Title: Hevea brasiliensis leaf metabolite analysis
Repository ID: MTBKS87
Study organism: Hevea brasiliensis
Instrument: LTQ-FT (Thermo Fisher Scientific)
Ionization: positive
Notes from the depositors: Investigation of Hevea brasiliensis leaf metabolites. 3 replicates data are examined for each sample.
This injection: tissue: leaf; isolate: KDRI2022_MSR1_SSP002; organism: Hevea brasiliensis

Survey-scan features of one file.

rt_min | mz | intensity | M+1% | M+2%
45.42 | 703.388 | 5.9e4 | 43 | 7
45.50 | 309.998 | 3.8e4 | - | -
45.58 | 235.181 | 6.8e4 | - | -
46.00 | 235.181 | 6.5e4 | 11 | -
46.28 | 376.039 | 6.8e4 | 20 | 2
46.51 | 235.181 | 6.4e4 | 16 | -
46.55 | 235.177 | 3.3e4 | - | -
46.95 | 376.038 | 5.4e4 | - | -
47.15 | 309.999 | 2.8e4 | - | -
47.42 | 235.181 | 4.8e4 | - | -
47.62 | 235.181 | 4.8e4 | - | -
47.81 | 643.253 | 6.5e4 | 38 | 6
47.81 | 376.038 | 5.1e4 | - | -
47.81 | 621.271 | 4.1e4 | 37 | 7
47.89 | 235.181 | 3.8e4 | - | -
47.92 | 308.001 | 3.8e4 | - | -
48.07 | 235.181 | 4.0e4 | - | -
48.23 | 1123.680 | 2.1e5 | - | -
48.23 | 376.038 | 4.8e4 | - | -
48.36 | 797.519 | 1.2e5 | 58 | 4
48.36 | 792.563 | 7.3e4 | 63 | 20
48.36 | 1125.686 | 5.6e4 | - | -
48.36 | 235.181 | 5.0e4 | 12 | -
48.36 | 797.476 | 4.0e4 | 44 | 14
48.36 | 797.504 | 3.5e4 | 55 | 14
48.36 | 613.483 | 3.4e4 | 42 | 8
48.36 | 792.521 | 2.3e4 | 52 | -
48.40 | 309.999 | 2.4e4 | - | -
48.48 | 235.181 | 4.5e4 | - | -
48.67 | 235.181 | 4.7e4 | 15 | -
48.70 | 376.038 | 4.9e4 | 22 | 90
48.74 | 235.181 | 4.6e4 | - | -
48.97 | 235.181 | 3.6e4 | 13 | -
49.67 | 1123.647 | 3.2e4 | - | -
49.71 | 1124.683 | 1.5e5 | - | -
49.71 | 235.181 | 5.0e4 | 16 | -
49.71 | 376.038 | 4.9e4 | 20 | -
49.71 | 309.998 | 3.4e4 | 10 | -
49.87 | 235.181 | 5.2e4 | - | -
49.95 | 1124.650 | 2.4e4 | - | -
50.08 | 311.995 | 2.5e4 | 10 | -
50.11 | 308.001 | 9.0e4 | 11 | 87
50.11 | 307.994 | 2.4e4 | 11 | 74
50.14 | 308.001 | 8.0e4 | 12 | 97
50.38 | 609.282 | 1.4e6 | - | -
50.38 | 810.419 | 5.4e5 | 85 | -
50.38 | 304.643 | 1.0e5 | - | -
50.38 | 607.273 | 5.0e4 | 27 | -
50.38 | 821.911 | 4.5e4 | - | -
50.38 | 405.213 | 3.5e4 | 31 | -
50.38 | 304.646 | 3.2e4 | 56 | -
50.38 | 405.463 | 2.8e4 | - | -
50.38 | 203.098 | 2.5e4 | - | -
50.38 | 625.285 | 2.5e4 | - | -
50.51 | 607.266 | 4.2e4 | 27 | -
51.01 | 304.641 | 2.9e4 | - | -
51.13 | 810.902 | 6.8e4 | - | -
51.24 | 304.641 | 5.5e4 | - | -
51.41 | 610.285 | 3.0e5 | - | -
51.41 | 609.257 | 1.4e5 | - | -
51.41 | 1101.699 | 8.4e4 | 68 | 27
51.41 | 810.374 | 8.4e4 | 87 | -
51.41 | 607.266 | 5.0e4 | 32 | -
51.41 | 821.409 | 4.4e4 | 38 | -
51.41 | 811.923 | 4.2e4 | - | -
51.41 | 397.213 | 3.0e4 | - | -
51.54 | 304.643 | 5.5e4 | 20 | -
51.66 | 810.401 | 8.0e4 | 50 | 7
51.70 | 607.266 | 8.0e4 | 26 | -
51.70 | 829.390 | 2.3e4 | - | -
52.21 | 397.213 | 2.8e4 | - | -
52.24 | 625.277 | 2.9e4 | - | -
52.28 | 610.260 | 5.2e4 | - | -
52.28 | 609.294 | 4.6e4 | 27 | 7
54.19 | 810.417 | 5.8e4 | 85 | -
